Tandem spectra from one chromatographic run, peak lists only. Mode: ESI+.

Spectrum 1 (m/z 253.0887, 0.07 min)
59.0611 100; 60.0645 1; 108.0671 1; 108.9268 38; 116.9681 49; 119.9087 1; 126.9370 5; 132.9626 10; 134.9788 1; 150.9552 2; 168.9838 19; 193.0034 1; 195.0360 45

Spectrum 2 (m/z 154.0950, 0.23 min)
56.0673 2; 60.0437 2; 81.0706 3; 92.0202 5; 92.9320 3; 98.0966 6; 111.0917 6; 112.0952 4; 116.9680 6; 124.0997 4; 126.1024 4; 137.1072 3; 154.0960 100

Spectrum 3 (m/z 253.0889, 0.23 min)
59.0612 100; 87.0448 1; 90.9161 2; 108.9268 33; 116.9681 45; 126.9370 5; 132.9630 9; 134.9781 2; 137.0909 1; 150.9558 2; 168.9838 20; 193.0025 2; 193.0203 1; 195.0359 48; 211.0295 1; 241.1490 1

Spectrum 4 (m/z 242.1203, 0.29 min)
50.9031 2; 90.9770 2; 92.0203 2; 93.9906 2; 98.9760 15; 106.0653 33; 116.9860 4; 134.9957 2; 214.0891 2; 242.1200 100

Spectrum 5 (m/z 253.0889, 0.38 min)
59.0612 100; 81.9734 1; 98.9844 1; 108.9268 28; 116.9681 43; 126.9371 6; 132.9632 9; 134.9789 1; 150.9554 1; 150.9731 2; 168.9836 16; 193.0038 1; 195.0360 41; 211.0317 1; 223.0876 1

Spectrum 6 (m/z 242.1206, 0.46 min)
92.0222 5; 98.9757 12; 101.0973 2; 104.9926 4; 106.0654 32; 116.9861 6; 140.0017 3; 158.0123 3; 196.0791 3; 242.1202 100

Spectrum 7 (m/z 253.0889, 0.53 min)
59.0612 100; 92.0221 1; 108.9268 29; 116.9681 49; 126.9371 6; 132.9625 9; 150.9736 1; 164.9321 1; 168.9838 20; 170.9896 1; 177.7914 1; 193.0027 2; 195.0359 37

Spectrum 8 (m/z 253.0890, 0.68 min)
59.0612 100; 95.0857 2; 97.9977 1; 108.9268 32; 116.9681 45; 126.9371 6; 132.9623 10; 150.9560 2; 168.9837 18; 193.0024 2; 193.0854 2; 195.0359 46; 211.0303 2; 225.9297 1

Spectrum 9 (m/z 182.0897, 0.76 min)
56.9656 6; 63.0066 5; 86.0013 6; 92.0204 7; 98.9757 100; 98.9846 38; 107.0399 6; 110.1363 5; 116.9859 48; 123.0918 10; 134.9965 13; 139.1246 7; 140.0679 11; 140.9909 27; 182.0896 74

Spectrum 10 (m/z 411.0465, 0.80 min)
59.0611 19; 66.8810 3; 90.9770 4; 92.0184 6; 92.0233 10; 95.8859 4; 217.0176 100; 371.4355 4

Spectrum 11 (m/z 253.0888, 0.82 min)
59.0611 100; 92.0203 2; 98.9848 1; 108.9267 29; 116.9681 44; 126.9370 2; 132.9629 8; 150.9556 1; 150.9737 2; 168.9835 18; 193.0030 2; 193.0197 1; 195.0359 42; 211.0310 2

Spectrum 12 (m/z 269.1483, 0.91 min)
56.0503 45; 65.9088 5; 76.0761 15; 92.0212 37; 147.1074 6; 160.0844 14; 161.8158 7; 188.1153 12; 215.1261 100; 228.2326 7; 235.8743 7; 242.1370 76; 251.1995 8; 269.1475 34

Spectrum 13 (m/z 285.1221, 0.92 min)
57.0705 16; 116.9682 100; 150.9558 23; 193.0031 30

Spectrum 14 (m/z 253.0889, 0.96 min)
59.0611 100; 92.0224 3; 108.9267 30; 116.9680 47; 126.9372 2; 132.9629 8; 150.9553 2; 168.9835 19; 193.0019 1; 195.0358 39; 211.0308 1

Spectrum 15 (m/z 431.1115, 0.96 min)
80.0219 6; 90.9772 16; 92.0202 29; 107.1058 7; 116.9681 100; 150.1756 6; 152.9885 8; 158.9656 11; 165.0195 7; 195.0359 84; 216.9937 7; 237.0831 99; 238.0834 9; 372.3782 8; 379.8192 8

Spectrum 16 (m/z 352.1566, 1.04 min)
58.0660 3; 69.0455 3; 70.0532 3; 81.0707 2; 83.0609 10; 91.0544 3; 103.0551 2; 105.0703 5; 108.0807 3; 109.0452 7; 118.0658 5; 120.0806 2; 123.0241 22; 127.0503 4; 133.0448 2; 138.0711 15; 148.0556 5; 150.0714 17; 160.0983 3; 162.0710 10; 179.0980 8; 191.0975 13; 212.0872 13; 217.0776 3; 239.0976 4; 251.0990 2; 253.1136 9; 266.1091 11; 275.9341 3; 280.1243 4; 281.1328 22; 309.1359 2; 311.1136 2; 324.1502 100; 325.1533 4; 352.1555 18

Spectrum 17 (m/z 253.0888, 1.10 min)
59.0612 100; 92.0183 1; 92.0233 2; 98.9851 1; 108.9267 29; 116.9681 48; 126.9374 2; 132.9630 8; 150.9557 2; 150.9732 1; 168.9836 17; 193.0033 2; 195.0359 43; 211.0307 1

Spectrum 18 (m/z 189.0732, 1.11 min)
83.0858 5; 88.0222 6; 90.0176 5; 103.0267 4; 106.0653 8; 106.9046 5; 107.0695 4; 149.0231 100; 167.0235 5; 189.0733 68

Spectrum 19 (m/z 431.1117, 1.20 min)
63.9860 6; 69.8926 6; 85.0655 8; 90.9773 8; 92.0234 27; 116.9680 100; 195.0362 77; 237.0829 83; 371.7102 6

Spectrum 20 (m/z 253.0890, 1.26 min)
59.0612 100; 92.0198 2; 92.0247 1; 108.9268 31; 116.9682 46; 126.9369 3; 132.9628 8; 146.0215 1; 150.9556 2; 150.9734 2; 168.9839 21; 181.0346 1; 193.0032 3; 195.0361 40; 211.0311 2; 248.1442 1

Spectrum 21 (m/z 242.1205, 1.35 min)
85.8679 2; 92.0184 3; 92.0238 5; 98.9759 18; 106.0654 35; 107.0870 2; 116.9861 9; 214.0892 3; 242.1200 100

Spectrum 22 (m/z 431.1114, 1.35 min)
77.0119 3; 85.0654 6; 88.9636 3; 90.9771 6; 92.0224 16; 116.9681 100; 134.9787 4; 158.9636 5; 195.0360 68; 237.0828 59; 272.1702 4

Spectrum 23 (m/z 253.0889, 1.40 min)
59.0612 100; 73.8961 1; 92.0217 6; 108.9269 41; 116.9681 54; 126.9368 8; 132.9629 10; 150.9555 3; 168.9838 26; 175.9614 1; 177.9207 2; 177.9366 1; 182.1668 2; 184.8211 2; 195.0360 43; 234.7332 2

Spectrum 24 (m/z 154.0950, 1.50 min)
50.0408 4; 67.0545 4; 81.0706 4; 98.0965 8; 108.0947 4; 111.0917 10; 112.0950 6; 116.9680 7; 124.0993 6; 137.1072 5; 154.0965 100

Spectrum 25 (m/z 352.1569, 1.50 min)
56.0137 2; 58.0658 3; 69.0455 2; 83.0612 9; 92.0180 2; 92.0229 9; 105.0701 13; 108.0813 3; 109.0452 9; 118.0650 5; 123.0243 13; 133.0445 3; 138.0713 11; 148.0556 5; 150.0710 9; 162.0708 4; 177.8327 2; 179.0977 13; 191.0983 12; 212.0865 16; 217.0768 4; 239.0968 3; 253.1129 5; 257.8901 2; 266.1090 5; 280.1260 2; 281.1326 18; 314.1803 2; 324.1503 100; 325.1510 4; 352.1567 14

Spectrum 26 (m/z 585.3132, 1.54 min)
86.0602 3; 89.0603 5; 92.0175 5; 92.0230 16; 93.0732 3; 95.9427 4; 116.9681 83; 124.9576 3; 134.9781 3; 141.9082 3; 152.9891 4; 195.0360 100; 275.8808 4; 300.1159 3

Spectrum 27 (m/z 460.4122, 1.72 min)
58.0659 38; 59.0499 1; 84.0813 1; 87.0445 1; 89.0601 6; 114.0665 1; 117.0549 1; 133.0857 3; 140.0679 1; 140.1432 27; 141.1466 1; 209.1507 14; 235.1665 6; 275.1966 1; 300.2776 2; 300.7805 1; 321.2754 7; 347.2913 4; 348.2866 28; 349.2888 2; 443.2836 1; 460.4117 100

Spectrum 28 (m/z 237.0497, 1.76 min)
58.0659 4; 87.0444 2; 116.9681 100; 118.9872 3; 134.9785 8; 140.1432 1; 152.9887 4; 164.1066 2; 180.1748 2; 195.0360 47; 195.0738 1; 237.0495 30

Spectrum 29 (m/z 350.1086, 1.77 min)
57.0707 27; 58.0659 19; 59.0611 10; 82.9898 2; 89.0598 1; 90.0914 1; 92.0204 4; 99.0444 1; 118.9871 1; 136.0480 45; 140.1433 9; 151.0502 2; 183.0418 1; 201.0520 2; 231.1141 1; 234.1237 12; 235.1078 9; 235.1280 1; 236.9920 1; 237.0495 52; 238.0539 1; 244.1069 4; 265.0232 2; 275.1756 8; 276.1352 1; 318.1426 2; 318.1808 100; 318.2206 1

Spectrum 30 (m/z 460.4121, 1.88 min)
57.0707 1; 58.0659 39; 59.0500 1; 59.0612 1; 59.0693 1; 84.0814 1; 89.0601 1; 103.0760 1; 140.1432 28; 141.1463 1; 209.1508 13; 210.1543 1; 232.0970 1; 235.1661 4; 266.1720 1; 321.2756 6; 347.2919 4; 348.2866 31; 349.2896 3; 404.3488 2; 404.8512 1; 417.2944 1; 442.3077 1; 460.4117 100

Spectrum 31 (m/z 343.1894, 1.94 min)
57.0707 10; 85.0289 2; 159.0317 3; 160.0157 2; 242.1053 6; 243.0889 9; 252.0900 4; 324.2069 2; 326.1625 100; 327.1658 8

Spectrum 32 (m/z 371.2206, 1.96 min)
57.0707 8; 58.0658 2; 59.0498 1; 89.0602 4; 99.0443 1; 105.0702 5; 106.0734 3; 116.9681 26; 118.9838 2; 134.9786 1; 159.0319 3; 160.0157 1; 184.8556 1; 195.0359 27; 196.0395 2; 242.1046 6; 243.0889 10; 252.0895 4; 268.9492 2; 310.9960 1; 326.1624 100; 327.1656 7; 329.0075 4; 340.1616 1; 353.2528 2; 354.1576 3; 371.2198 7

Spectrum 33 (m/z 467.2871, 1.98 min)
50.0292 4; 57.0707 39; 58.0658 3; 59.0498 2; 59.0611 1; 89.0602 5; 92.0229 3; 99.0444 1; 133.0854 1; 180.0807 1; 181.0605 6; 195.0361 1; 206.0834 1; 207.0916 10; 217.0181 1; 235.0970 6; 250.1189 6; 264.1345 3; 273.1093 1; 282.1444 100; 283.1478 5; 290.1841 1; 292.2009 2; 318.1822 1; 348.1925 2; 366.2017 73; 367.2048 4; 374.2434 13; 414.2971 1; 418.2212 3; 450.2593 81; 451.2619 11; 467.2853 1

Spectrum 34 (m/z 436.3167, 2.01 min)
57.0707 6; 59.0611 3; 126.0548 1; 209.1282 6; 218.1284 2; 275.1749 3; 292.2015 6; 293.1848 5; 302.1859 11; 358.2487 1; 376.2589 100; 377.2619 11; 394.2694 1

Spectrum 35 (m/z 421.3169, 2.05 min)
57.0707 4; 209.1283 4; 218.1280 1; 275.1754 2; 292.2020 4; 293.1844 5; 302.1859 10; 358.2480 1; 376.2590 100; 377.2619 12; 394.2695 1; 421.3168 17

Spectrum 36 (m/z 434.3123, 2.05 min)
59.0612 100; 60.0815 2; 105.0700 1; 107.0858 2; 119.0856 8; 120.0891 6; 135.0804 3; 136.0840 2; 376.2590 15; 416.2129 1; 434.3122 14

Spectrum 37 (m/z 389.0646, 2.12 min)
57.0707 4; 71.0498 4; 83.0497 7; 84.0530 2; 85.0288 1; 89.0602 2; 95.0495 1; 101.0601 4; 105.0703 3; 106.0736 2; 116.9681 88; 134.9784 3; 152.9889 3; 159.0205 13; 175.0153 14; 176.0188 7; 177.0199 1; 195.0359 100; 196.0399 2; 215.0828 11; 231.0776 1; 232.0813 1; 271.1447 3; 275.0667 1; 276.0718 2; 331.1302 4; 332.1334 17; 333.1346 4; 371.0538 4

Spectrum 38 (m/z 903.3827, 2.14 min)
89.0602 3; 118.9873 2; 219.0393 2; 283.0106 9; 293.1273 2; 437.1931 13; 438.1971 4; 439.2007 1; 457.1510 3; 487.1621 17; 488.1651 16; 489.1773 100; 490.1805 8

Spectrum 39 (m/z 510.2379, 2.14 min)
57.0702 3; 71.0493 2; 83.0497 15; 89.0602 4; 90.0550 1; 92.0223 1; 97.0047 2; 97.0760 1; 101.0594 3; 117.0101 18; 147.0202 8; 147.1163 1; 149.0359 1; 165.0308 4; 175.0152 23; 181.0257 9; 227.0462 2; 231.0778 4; 275.0670 5; 313.1187 2; 321.0276 4; 331.1299 48; 332.1331 3; 369.1808 4; 377.0911 18; 387.1924 23; 388.1934 2; 409.1171 7; 428.3154 2; 433.1534 40; 434.1569 3; 446.3247 2; 465.1797 100; 466.1821 10; 510.2376 26

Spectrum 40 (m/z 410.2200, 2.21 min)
57.0707 18; 58.0658 1; 59.0499 2; 101.0598 1; 159.0318 1; 160.0163 1; 217.0178 32; 242.1052 4; 243.0890 5; 252.0889 3; 273.1599 2; 326.1626 10; 327.1447 3; 331.1296 1; 336.1471 10; 392.2108 1; 392.2790 1; 410.2206 100

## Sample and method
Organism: Homo sapiens
Instrument: Q-Exactive MS
Study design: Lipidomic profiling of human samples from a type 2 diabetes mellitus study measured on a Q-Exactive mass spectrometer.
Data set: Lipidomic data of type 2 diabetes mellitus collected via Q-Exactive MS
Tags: metabolomics
